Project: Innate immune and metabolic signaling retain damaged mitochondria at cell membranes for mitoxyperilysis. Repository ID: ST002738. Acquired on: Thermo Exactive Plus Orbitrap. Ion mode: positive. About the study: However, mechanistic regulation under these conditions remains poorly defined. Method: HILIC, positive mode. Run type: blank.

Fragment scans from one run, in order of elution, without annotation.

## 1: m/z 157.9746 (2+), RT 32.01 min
57.9351 68
75.9453 39
93.9559 63
98.9753 360
116.9719 999
116.9859 274
131.9954 82
134.9586 111
134.9965 140
152.9692 403
170.9796 40
175.9852 58

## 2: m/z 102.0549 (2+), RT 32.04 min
56.0498 999
57.0702 93
58.0735 81
60.0447 177
60.0810 144
74.0600 51
84.0444 279
102.0550 187

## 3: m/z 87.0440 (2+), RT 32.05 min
59.0494 142
59.0607 76
69.0335 41
70.0652 999
87.0441 697
91.6222 32

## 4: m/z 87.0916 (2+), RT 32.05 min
59.0494 69
59.0606 51
69.0336 21
70.0652 560
87.0917 999

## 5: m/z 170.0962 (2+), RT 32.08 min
68.0496 10
70.0652 22
92.0495 73
93.0573 79
110.0681 14
111.0917 142
153.0699 5
170.0964 999

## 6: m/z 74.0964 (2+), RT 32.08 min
56.0498 184
57.0338 304
59.0368 13
74.0964 999

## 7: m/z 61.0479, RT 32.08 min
61.0416 175
61.0479 999

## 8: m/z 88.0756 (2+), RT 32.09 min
56.0497 11
60.0446 29
70.0652 244
71.0491 10
71.0685 12
72.9980 46
88.0757 999

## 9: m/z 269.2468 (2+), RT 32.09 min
55.0545 92
57.0702 338
67.0543 98
69.0699 303
71.0856 94
81.0698 151
83.0855 275
85.1011 50
93.0699 90
95.0855 164
97.0648 88
97.1012 197
107.0855 102
109.1011 111
111.0076 172
111.0805 55
111.1168 82
121.1012 161
123.1169 65
125.0960 50
135.1167 172
137.1324 42
139.0026 999
149.1324 92
157.0131 368
163.1481 64
219.2106 75
237.2210 41

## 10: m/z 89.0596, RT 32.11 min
58.0290 80
71.0684 30
72.0444 189
89.0596 999

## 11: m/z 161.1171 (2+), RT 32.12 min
50.2739 35
50.4878 31
57.0702 65
59.0493 36
59.0606 58
68.7851 30
80.4899 32
82.9859 34
87.0440 999
91.0542 39
96.9953 76
101.0710 33
104.3905 30
105.0699 280
106.0172 32
108.3446 31
118.9673 154
119.0192 65
119.0855 274
119.9677 160
133.0647 647
133.1011 281
137.4957 34
146.0728 45
148.4052 42
149.9109 38
170.3974 45

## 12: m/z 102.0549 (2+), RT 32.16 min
56.0498 999
57.0702 83
58.0735 99
60.0447 189
60.0810 129
74.0600 65
84.0444 262
84.0808 31
102.0550 185
